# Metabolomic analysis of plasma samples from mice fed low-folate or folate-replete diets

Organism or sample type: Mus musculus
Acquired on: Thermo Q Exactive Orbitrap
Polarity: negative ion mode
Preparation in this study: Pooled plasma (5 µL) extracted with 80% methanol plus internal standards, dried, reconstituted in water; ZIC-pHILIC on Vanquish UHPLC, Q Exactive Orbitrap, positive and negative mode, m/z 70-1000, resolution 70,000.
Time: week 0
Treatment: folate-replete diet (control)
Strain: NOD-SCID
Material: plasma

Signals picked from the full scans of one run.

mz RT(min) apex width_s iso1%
257.104 9.61 4.6e4 13 -
220.808 9.61 4.3e4 13 -
252.052 9.61 4.1e4 8 -
253.057 9.61 3.5e4 13 -
187.109 9.61 3.2e4 11 -
275.024 9.63 2.3e5 18 13
216.088 9.63 8.9e4 25 -
298.990 9.63 5.8e4 15 -
280.980 9.63 3.6e4 12 -
207.037 9.65 6.6e4 15 -
170.046 9.65 6.2e4 14 -
319.955 9.65 3.2e4 15 -
342.998 9.65 3.2e4 8 -
225.100 9.67 1.1e5 12 -
265.020 9.67 7.5e4 12 -
217.036 9.67 6.1e4 9 -
148.992 9.67 3.2e4 11 -
144.067 9.69 7.9e4 14 -
99.045 9.69 6.2e4 59 -
204.914 9.69 4.7e4 14 -
320.897 9.69 4.1e4 14 -
166.030 9.69 4.1e4 9 -
324.095 9.70 2.6e5 12 11
299.026 9.70 7.6e4 15 -
355.126 9.70 6.8e4 12 -
261.073 9.70 4.7e4 11 -
395.014 9.70 3.6e4 13 -
243.063 9.70 3.1e4 15 -
251.033 9.72 1.6e5 11 -
204.052 9.72 9.7e4 12 -
239.066 9.72 8.9e4 11 -
199.073 9.72 6.3e4 11 -
86.025 9.72 5.7e4 15 -
377.003 9.72 5.6e4 39 -
284.099 9.74 3.7e5 11 10
161.057 9.74 4.6e4 18 -
329.031 9.74 4.5e4 9 -
134.047 9.74 4.1e4 34 -
255.040 9.74 3.7e4 11 -
896.910 9.76 2.7e5 21 82
355.979 9.76 1.9e5 9 15
272.087 9.76 1.5e5 11 -
175.062 9.76 1.3e5 29 -
265.084 9.76 1.1e5 13 -
447.094 9.76 9.9e4 17 -
279.998 9.76 5.8e4 9 -
182.013 9.76 5.6e4 9 -
597.602 9.76 5.5e4 17 78
281.088 9.76 3.8e4 5 -
294.889 9.76 3.2e4 18 -
312.900 9.76 3.2e4 6 -
74.025 9.78 3.2e5 11 -
282.008 9.78 1.9e5 9 -
235.068 9.78 1.8e5 8 -
337.968 9.78 1.1e5 11 -
279.000 9.78 7.1e4 11 -
144.028 9.78 7.1e4 12 -
77.029 9.78 5.6e4 12 -
231.982 9.78 5.5e4 11 -
307.115 9.78 4.0e4 19 -
243.072 9.78 3.6e4 6 -
308.043 9.78 3.2e4 11 -
166.018 9.80 2.9e5 12 -
242.997 9.80 2.0e5 28 -
288.106 9.80 9.4e4 9 -
218.068 9.80 5.9e4 11 -
236.031 9.80 5.4e4 8 -
148.062 9.80 5.1e4 9 -
359.986 9.80 4.9e4 8 -
238.040 9.80 4.0e4 9 -
315.124 9.80 3.3e4 7 -
866.561 9.80 3.2e4 18 -
262.057 9.82 4.6e4 12 -
145.992 9.82 4.2e4 8 -
144.016 9.82 3.5e4 8 -
234.063 9.82 3.3e4 9 -
340.069 9.84 2.5e5 14 17
382.102 9.84 1.5e5 12 -
301.114 9.84 1.1e5 12 -
189.041 9.84 6.0e4 35 -
72.009 9.84 4.3e4 14 -
139.007 9.86 3.8e5 64 -
243.088 9.86 4.1e4 74 -
305.121 9.86 4.1e4 6 -
242.962 9.86 3.3e4 26 -
200.057 9.88 1.3e5 11 -
129.033 9.88 9.0e4 11 -
214.035 9.88 4.6e4 14 -
133.046 9.88 4.5e4 11 -
168.028 9.90 3.3e5 13 7
151.057 9.90 2.7e5 11 -
397.990 9.90 1.7e5 11 22
107.067 9.90 1.2e5 11 -
404.003 9.90 1.1e5 12 -
320.012 9.90 8.8e4 11 -
315.082 9.90 8.6e4 9 -
321.086 9.90 8.6e4 14 -
208.021 9.90 8.5e4 11 -
162.078 9.90 7.0e4 14 -
309.081 9.90 6.4e4 35 -
